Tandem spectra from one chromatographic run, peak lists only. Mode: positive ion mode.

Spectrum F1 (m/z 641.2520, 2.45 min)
89.059/157; 133.085/187; 156.012/124; 177.109/79; 221.142/26;
265.166/17; 271.031/129; 371.227/999; 372.230/191; 373.234/34

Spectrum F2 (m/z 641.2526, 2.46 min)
89.059/169; 133.085/175; 156.011/123; 177.111/84; 221.137/31;
271.030/122; 273.031/22; 371.226/999; 372.230/189; 373.237/34

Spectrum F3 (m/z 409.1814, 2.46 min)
349.184/132; 350.189/23; 407.188/999; 409.183/343

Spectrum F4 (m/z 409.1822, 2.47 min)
349.183/97; 350.185/15; 407.188/999; 409.185/121

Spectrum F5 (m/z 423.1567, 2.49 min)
214.109/51; 251.085/74; 265.103/58; 363.164/79; 364.173/76;
404.190/39; 420.210/37; 421.169/999; 421.225/52; 423.157/535

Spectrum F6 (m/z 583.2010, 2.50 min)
89.066/52; 315.104/53; 463.255/91; 481.251/74; 567.281/136;
568.287/70; 569.197/53; 581.185/102; 581.256/73; 583.198/999

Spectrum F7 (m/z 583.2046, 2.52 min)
214.057/98; 257.128/112; 423.087/100; 463.246/98; 481.259/109;
482.263/98; 565.700/100; 580.175/112; 581.327/114; 583.201/999

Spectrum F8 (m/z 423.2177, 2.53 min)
151.042/83; 173.086/110; 187.078/90; 238.066/87; 280.100/94;
358.167/110; 391.200/114; 421.134/170; 421.170/461; 423.223/999

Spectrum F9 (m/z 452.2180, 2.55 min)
196.903/40; 219.133/46; 349.181/81; 407.192/52; 408.175/69;
435.220/48; 437.205/49; 450.221/45; 450.265/61; 452.219/999

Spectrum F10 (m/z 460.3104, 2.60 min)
87.044/85; 89.058/161; 133.087/164; 415.254/319; 416.254/107;
443.208/195; 444.168/97; 458.162/69; 458.204/93; 460.308/999

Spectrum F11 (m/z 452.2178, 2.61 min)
393.211/449; 394.210/62; 450.173/25; 452.219/999

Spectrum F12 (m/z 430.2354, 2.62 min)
87.042/60; 89.059/373; 103.037/59; 133.085/375; 177.112/240;
221.139/73; 371.226/38; 415.253/999; 416.257/136; 430.231/50

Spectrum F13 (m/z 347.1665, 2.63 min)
133.083/71; 187.142/130; 215.138/71; 226.150/66; 232.051/60;
282.121/67; 294.087/71; 345.150/168; 345.172/188; 347.168/999

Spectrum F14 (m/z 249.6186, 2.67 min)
145.015/143; 161.065/251; 163.026/217; 174.073/124; 183.076/215;
189.044/129; 205.091/364; 207.054/429; 227.104/999; 233.069/297

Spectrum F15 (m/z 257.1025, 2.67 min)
138.036/114; 147.039/410; 160.041/195; 178.999/138; 182.057/200;
204.070/184; 205.015/136; 235.092/148; 249.041/186; 257.102/999

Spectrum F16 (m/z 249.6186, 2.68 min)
139.053/125; 145.017/184; 161.064/385; 163.027/229; 183.077/359;
189.044/200; 205.090/356; 207.053/407; 227.104/999; 233.070/282

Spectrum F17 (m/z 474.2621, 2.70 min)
87.044/25; 89.059/370; 103.039/48; 133.085/410; 177.111/202;
221.138/66; 265.165/37; 415.254/35; 459.280/999; 460.284/130

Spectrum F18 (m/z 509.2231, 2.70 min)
138.092/50; 175.077/60; 177.108/54; 264.129/55; 404.139/57;
451.208/78; 506.183/55; 506.345/82; 507.198/84; 509.217/999

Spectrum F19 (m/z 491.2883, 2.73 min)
87.043/87; 89.058/112; 103.040/160; 133.086/295; 177.113/126;
437.238/173; 473.258/999; 474.265/220; 475.261/101; 491.290/132

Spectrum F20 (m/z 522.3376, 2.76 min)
89.059/435; 133.085/441; 177.111/210; 221.138/66; 265.164/39;
503.306/999; 504.308/229; 505.310/46; 520.332/892; 522.338/42

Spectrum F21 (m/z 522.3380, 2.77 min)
87.043/43; 89.059/436; 133.085/478; 177.111/204; 221.137/65;
503.306/999; 504.310/215; 505.313/47; 520.333/911; 522.338/45

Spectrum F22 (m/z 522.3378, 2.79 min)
89.059/421; 133.085/433; 177.111/206; 221.138/65; 265.163/45;
503.306/999; 504.310/225; 505.312/47; 520.333/980; 522.338/57

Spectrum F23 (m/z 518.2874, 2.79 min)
87.044/30; 89.059/357; 103.038/46; 133.085/432; 177.111/206;
221.138/63; 265.164/35; 459.279/33; 503.306/999; 504.311/153

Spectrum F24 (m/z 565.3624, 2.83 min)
89.059/626; 133.085/632; 134.088/54; 177.111/231; 221.137/64;
309.192/46; 547.332/999; 548.334/291; 549.336/51; 565.362/439

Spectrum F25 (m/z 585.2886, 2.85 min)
484.003/12; 495.236/10; 568.236/14; 582.284/13; 583.203/14;
583.292/991; 585.288/999

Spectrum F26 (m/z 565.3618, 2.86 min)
87.044/38; 89.059/436; 133.085/468; 177.111/184; 221.137/63;
265.162/41; 547.332/999; 548.336/280; 549.338/63; 565.362/395

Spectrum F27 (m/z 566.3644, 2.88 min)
89.059/276; 133.085/306; 177.111/104; 221.137/37; 265.165/27;
547.332/683; 548.336/149; 549.341/29; 564.359/999; 566.365/55

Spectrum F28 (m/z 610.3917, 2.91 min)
87.044/25; 89.059/246; 133.085/309; 177.111/97; 221.137/29;
591.359/428; 592.362/119; 593.362/29; 608.385/999; 610.389/65

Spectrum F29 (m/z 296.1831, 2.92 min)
80.054/167; 89.059/999; 102.067/219; 124.080/150; 133.085/872;
146.093/92; 155.099/255; 177.112/375; 199.126/64; 221.137/90

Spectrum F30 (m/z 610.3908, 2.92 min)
87.043/22; 89.060/220; 133.085/246; 177.111/102; 221.137/31;
591.359/444; 592.362/114; 593.364/24; 608.385/999; 610.391/61

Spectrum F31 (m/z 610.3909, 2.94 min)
87.044/23; 89.059/247; 133.085/254; 177.112/113; 221.137/31;
591.359/436; 592.363/134; 593.363/25; 608.385/999; 610.391/67

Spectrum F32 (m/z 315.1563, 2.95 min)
89.058/74; 133.088/56; 163.026/47; 177.112/81; 207.053/58;
251.077/61; 277.098/98; 293.144/75; 307.169/45; 315.156/999

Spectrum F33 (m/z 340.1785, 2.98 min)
89.060/34; 133.083/19; 144.077/21; 195.064/11; 205.080/9;
322.170/11; 329.687/14; 337.661/11; 338.167/11; 340.178/999

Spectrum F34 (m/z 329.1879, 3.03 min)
89.059/994; 133.085/999; 144.076/869; 166.091/890; 178.117/230;
188.104/615; 211.073/405; 221.137/300; 277.083/293; 295.093/531

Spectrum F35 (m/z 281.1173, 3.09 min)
107.049/170; 133.066/239; 141.065/102; 145.063/104; 161.060/172;
171.077/110; 187.075/128; 239.102/119; 263.100/148; 281.119/999

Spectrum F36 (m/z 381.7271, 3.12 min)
89.059/999; 133.086/582; 144.077/248; 166.090/460; 177.112/192;
188.103/399; 210.117/179; 232.127/133; 254.141/155; 373.216/440

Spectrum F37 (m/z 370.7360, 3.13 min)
89.059/999; 102.067/122; 124.082/101; 133.085/843; 155.099/324;
166.090/142; 177.111/566; 199.126/118; 221.139/219; 362.224/152

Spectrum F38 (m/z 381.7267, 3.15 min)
89.058/999; 133.084/969; 144.078/526; 166.089/350; 177.111/582;
188.101/760; 210.115/313; 232.129/289; 254.145/164; 373.210/558

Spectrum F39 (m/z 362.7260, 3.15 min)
80.054/78; 89.059/984; 102.066/267; 124.082/110; 133.085/999;
146.095/116; 155.099/487; 177.113/392; 199.127/75; 221.140/110

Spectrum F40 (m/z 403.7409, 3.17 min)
89.059/999; 133.085/684; 144.076/250; 166.090/397; 177.110/466;
188.105/346; 210.116/422; 221.136/191; 232.130/191; 395.227/509

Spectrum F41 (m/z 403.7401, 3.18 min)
89.059/999; 133.086/699; 144.077/262; 166.089/513; 177.110/452;
188.102/609; 210.117/222; 232.131/228; 384.236/319; 395.227/453

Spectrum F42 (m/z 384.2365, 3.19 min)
80.054/143; 89.059/999; 102.067/197; 124.080/165; 133.085/912;
146.093/114; 155.099/304; 177.111/472; 199.126/142; 221.136/127

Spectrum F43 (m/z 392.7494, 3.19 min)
89.059/999; 133.086/675; 144.077/100; 155.100/142; 166.089/120;
177.111/388; 188.103/89; 199.124/151; 221.138/176; 384.238/92

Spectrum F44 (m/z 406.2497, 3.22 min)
80.054/105; 89.059/688; 102.068/222; 124.080/171; 133.085/999;
146.095/156; 155.099/284; 177.111/468; 199.125/176; 221.139/123

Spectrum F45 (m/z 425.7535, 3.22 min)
89.060/974; 133.085/999; 144.077/444; 166.090/678; 177.111/514;
188.103/745; 210.117/325; 221.137/288; 232.129/302; 417.239/602

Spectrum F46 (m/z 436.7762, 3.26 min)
89.058/929; 133.085/999; 155.099/229; 166.088/346; 177.112/649;
188.103/268; 199.127/255; 210.117/216; 221.137/306; 435.222/963

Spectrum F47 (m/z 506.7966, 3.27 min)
89.058/999; 133.087/872; 197.109/278; 218.113/323; 277.101/266;
487.301/270; 498.284/487; 498.789/561; 499.286/262; 505.197/495

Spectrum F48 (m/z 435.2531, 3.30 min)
80.057/155; 87.045/175; 89.060/708; 103.038/114; 133.085/999;
168.107/135; 177.111/594; 199.126/370; 221.142/140; 243.148/118

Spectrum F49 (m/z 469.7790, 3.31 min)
89.059/999; 133.085/756; 166.089/328; 177.112/534; 188.105/329;
210.114/325; 232.129/473; 254.146/490; 461.264/809; 461.766/599

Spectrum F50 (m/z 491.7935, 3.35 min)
89.059/753; 133.086/999; 144.077/226; 177.114/454; 188.103/325;
210.114/323; 232.129/255; 276.157/189; 483.279/545; 483.781/485

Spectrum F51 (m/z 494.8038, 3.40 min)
87.043/229; 89.059/999; 102.066/115; 133.085/841; 155.098/356;
168.106/115; 177.113/606; 178.115/115; 199.127/157; 221.140/145

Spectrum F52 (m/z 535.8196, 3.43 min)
89.060/803; 133.086/782; 166.092/359; 177.113/480; 210.115/340;
232.129/268; 243.148/270; 527.304/501; 527.810/819; 535.819/999

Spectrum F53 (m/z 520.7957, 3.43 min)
89.059/999; 103.037/425; 133.084/562; 166.090/363; 177.111/480;
221.136/464; 283.149/300; 509.813/328; 512.284/351; 519.258/496

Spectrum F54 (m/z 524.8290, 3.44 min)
89.059/608; 133.085/999; 155.099/117; 166.090/283; 175.095/130;
177.110/337; 221.138/212; 265.165/179; 353.212/107; 523.271/390

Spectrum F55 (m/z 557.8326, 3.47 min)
89.059/667; 133.085/999; 166.089/351; 177.111/354; 221.136/306;
546.840/313; 547.342/280; 549.318/882; 549.821/489; 557.832/947

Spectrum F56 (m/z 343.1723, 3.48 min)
94.078/49; 95.045/49; 157.133/50; 169.080/50; 200.181/49;
245.147/53; 299.127/57; 326.128/65; 335.164/64; 343.172/999

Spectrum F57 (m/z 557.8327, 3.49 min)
89.059/478; 133.084/999; 177.111/433; 221.138/240; 232.129/251;
254.141/242; 546.838/380; 549.319/704; 549.822/557; 557.835/825

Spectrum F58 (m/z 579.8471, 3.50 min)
89.059/808; 133.086/813; 144.075/455; 177.109/265; 221.137/374;
571.326/634; 571.835/443; 577.369/279; 577.871/415; 579.846/999

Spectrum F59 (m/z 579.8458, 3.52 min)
89.060/724; 133.085/754; 177.113/256; 221.136/202; 276.154/197;
568.853/390; 571.332/828; 571.834/273; 577.362/228; 579.847/999

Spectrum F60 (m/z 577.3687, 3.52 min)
89.059/569; 133.085/999; 177.112/488; 188.102/328; 254.143/372;
568.851/470; 571.320/412; 571.833/366; 575.309/483; 577.373/272

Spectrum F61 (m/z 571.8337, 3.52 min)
89.060/659; 133.085/999; 155.099/190; 166.088/186; 177.111/340;
188.104/279; 221.136/269; 232.128/184; 243.147/116; 569.314/144

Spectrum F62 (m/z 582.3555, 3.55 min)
89.059/815; 124.081/237; 133.086/999; 155.099/204; 177.111/864;
199.124/233; 221.138/460; 243.153/260; 265.164/170; 580.351/176

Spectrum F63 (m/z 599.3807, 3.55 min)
89.058/448; 133.085/999; 177.110/501; 221.139/315; 254.137/151;
276.154/169; 590.870/220; 593.352/418; 597.329/187; 599.389/312

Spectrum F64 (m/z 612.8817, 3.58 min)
89.058/999; 90.064/365; 133.084/817; 166.090/250; 175.098/238;
177.110/605; 178.113/264; 221.141/233; 611.331/766; 612.883/399

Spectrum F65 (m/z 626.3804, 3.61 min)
89.059/227; 133.084/187; 155.099/71; 177.111/176; 199.127/77;
221.139/132; 269.934/63; 623.031/999; 623.869/89; 624.029/219

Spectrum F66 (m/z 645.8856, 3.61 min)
89.059/566; 133.086/339; 177.112/293; 254.142/261; 635.400/305;
637.367/283; 637.879/301; 643.406/407; 643.909/356; 645.887/999

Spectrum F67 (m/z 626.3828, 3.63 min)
89.058/149; 133.085/212; 177.113/80; 243.145/62; 247.933/70;
541.014/90; 591.331/69; 622.036/72; 623.034/999; 624.035/335

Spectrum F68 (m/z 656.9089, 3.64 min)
87.045/342; 89.060/284; 133.084/999; 177.111/258; 210.119/152;
221.138/342; 265.176/152; 653.378/147; 655.359/389; 656.904/602

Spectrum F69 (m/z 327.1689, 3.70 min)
130.065/52; 135.086/52; 140.103/58; 167.100/55; 169.096/72;
202.084/263; 257.091/101; 325.125/61; 325.146/71; 327.167/999

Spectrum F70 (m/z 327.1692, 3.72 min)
124.077/76; 172.991/70; 174.091/61; 175.077/61; 183.109/63;
202.081/158; 210.086/67; 221.094/70; 294.111/74; 327.171/999

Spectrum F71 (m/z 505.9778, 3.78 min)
80.054/374; 87.042/267; 89.060/959; 124.080/397; 133.087/999;
155.099/694; 168.106/371; 177.112/613; 199.126/399; 221.141/333

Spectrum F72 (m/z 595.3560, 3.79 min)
285.159/134; 343.165/517; 344.171/840; 345.179/629; 346.183/132;
470.265/469; 471.267/161; 592.320/157; 593.333/817; 595.348/999

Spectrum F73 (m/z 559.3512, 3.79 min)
133.083/68; 215.128/999; 216.130/110; 259.152/147; 303.180/71;
523.310/191; 524.317/69; 541.324/158; 542.322/65; 559.352/144

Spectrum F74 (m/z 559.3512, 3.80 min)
89.059/67; 133.084/59; 215.127/999; 216.129/109; 259.155/117;
303.178/117; 523.309/226; 541.322/208; 542.329/70; 559.346/126

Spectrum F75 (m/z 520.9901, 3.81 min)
89.058/291; 102.067/170; 124.083/200; 133.085/723; 146.094/370;
155.103/220; 177.113/271; 221.137/261; 518.255/170; 519.276/999

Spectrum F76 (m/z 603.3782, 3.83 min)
89.059/102; 133.085/84; 215.127/999; 216.131/110; 259.153/164;
303.181/143; 347.203/78; 567.337/131; 585.347/213; 603.378/199

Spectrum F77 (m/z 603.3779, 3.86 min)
89.059/49; 133.086/74; 215.127/999; 216.131/102; 259.154/79;
303.177/112; 567.339/131; 585.349/181; 601.347/51; 603.376/210

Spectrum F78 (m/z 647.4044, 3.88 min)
89.059/77; 133.085/117; 197.119/64; 215.127/999; 216.129/143;
259.153/138; 303.179/150; 611.364/99; 629.376/108; 647.404/210

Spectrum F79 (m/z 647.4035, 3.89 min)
133.084/110; 197.117/52; 215.128/999; 216.130/135; 259.153/128;
303.177/118; 347.206/60; 611.364/153; 629.376/149; 647.404/276

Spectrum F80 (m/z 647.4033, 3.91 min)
89.059/80; 133.085/170; 177.112/92; 215.127/999; 216.131/119;
259.153/223; 303.181/168; 629.377/235; 630.374/75; 647.402/340

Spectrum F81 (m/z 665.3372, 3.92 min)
155.105/78; 156.105/70; 177.111/99; 180.096/76; 257.757/71;
281.116/70; 623.039/92; 663.273/78; 663.346/125; 665.336/999

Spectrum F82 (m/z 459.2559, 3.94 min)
89.059/51; 126.070/39; 133.088/66; 161.067/87; 175.092/44;
199.124/57; 219.115/40; 223.083/40; 436.810/41; 459.256/999

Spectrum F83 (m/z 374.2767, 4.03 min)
147.114/65; 159.114/70; 161.131/57; 173.127/42; 213.165/64;
241.195/47; 337.254/58; 355.262/999; 356.266/291; 374.275/73

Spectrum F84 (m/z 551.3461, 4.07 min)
89.059/81; 166.087/71; 199.132/999; 200.133/126; 229.147/85;
298.171/69; 473.352/75; 548.315/218; 549.266/69; 549.340/205

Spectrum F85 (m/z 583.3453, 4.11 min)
109.100/138; 199.132/639; 233.188/154; 251.198/618; 252.201/151;
269.210/999; 270.210/199; 305.231/696; 306.236/105; 551.345/168

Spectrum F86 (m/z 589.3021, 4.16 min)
299.138/560; 346.188/199; 348.207/161; 406.213/207; 464.220/392;
465.223/297; 466.233/999; 467.239/179; 586.384/133; 589.296/581

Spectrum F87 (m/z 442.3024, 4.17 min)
133.082/50; 143.105/999; 144.112/153; 180.114/37; 184.067/38;
217.125/42; 319.213/37; 425.274/430; 437.379/51; 442.299/186

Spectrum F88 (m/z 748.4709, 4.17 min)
89.058/130; 133.085/169; 185.116/108; 229.143/999; 230.146/262;
273.170/154; 286.133/108; 449.277/132; 697.102/118; 748.466/525

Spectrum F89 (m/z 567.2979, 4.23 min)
161.134/46; 189.160/65; 267.202/46; 317.206/68; 441.342/49;
487.341/784; 488.348/277; 489.344/86; 565.285/48; 567.302/999

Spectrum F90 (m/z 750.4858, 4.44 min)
143.105/999; 212.873/116; 323.262/105; 357.273/238; 367.145/102;
517.212/125; 669.419/127; 686.299/111; 748.414/113; 750.478/587

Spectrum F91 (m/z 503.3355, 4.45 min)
145.100/80; 173.131/75; 187.149/143; 197.133/73; 215.141/75;
233.154/96; 243.133/76; 483.312/76; 501.320/133; 503.330/999

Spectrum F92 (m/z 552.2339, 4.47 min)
133.099/140; 395.227/235; 413.237/487; 431.249/190; 493.195/254;
511.202/407; 529.213/999; 530.215/256; 547.229/268; 549.404/221

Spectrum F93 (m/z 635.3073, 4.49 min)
89.060/361; 124.078/147; 134.094/137; 266.930/160; 342.121/147;
343.157/134; 345.146/999; 445.120/170; 632.386/247; 635.307/494

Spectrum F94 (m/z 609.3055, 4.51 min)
133.087/180; 177.113/217; 199.130/113; 255.062/122; 274.924/119;
426.190/116; 509.288/208; 529.384/122; 607.321/119; 609.308/999

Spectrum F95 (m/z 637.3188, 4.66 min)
89.058/246; 171.136/165; 180.102/496; 281.132/152; 345.144/999;
346.143/438; 590.301/159; 634.326/172; 635.404/525; 637.313/435

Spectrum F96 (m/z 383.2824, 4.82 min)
89.058/17; 171.137/999; 172.142/106; 173.145/17; 364.300/11;
365.255/112; 366.268/16; 381.183/12; 381.312/19

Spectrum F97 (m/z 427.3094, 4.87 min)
89.060/14; 133.086/21; 171.137/999; 172.141/108; 173.145/12;
177.110/11; 409.280/120; 410.283/42; 411.285/12; 427.309/24

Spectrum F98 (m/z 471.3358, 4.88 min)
89.060/24; 133.085/43; 171.137/999; 172.141/105; 173.144/17;
177.110/14; 303.215/10; 453.306/195; 454.306/53; 471.335/33

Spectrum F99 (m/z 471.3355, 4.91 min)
89.059/28; 133.085/32; 171.137/999; 172.140/103; 177.112/20;
453.305/168; 454.308/47; 455.313/10; 471.334/40

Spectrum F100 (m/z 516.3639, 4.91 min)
89.060/43; 133.085/41; 171.137/999; 172.141/99; 177.112/24;
303.216/15; 497.332/212; 498.336/43; 514.358/255; 516.367/17

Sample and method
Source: Homo sapiens
Instrument: maXis impact HD
Sample: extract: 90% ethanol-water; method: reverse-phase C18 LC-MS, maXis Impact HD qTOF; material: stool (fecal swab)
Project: American Gut Phase 1 - Metabolomics
Keywords: human, stool, fecal, metabolome
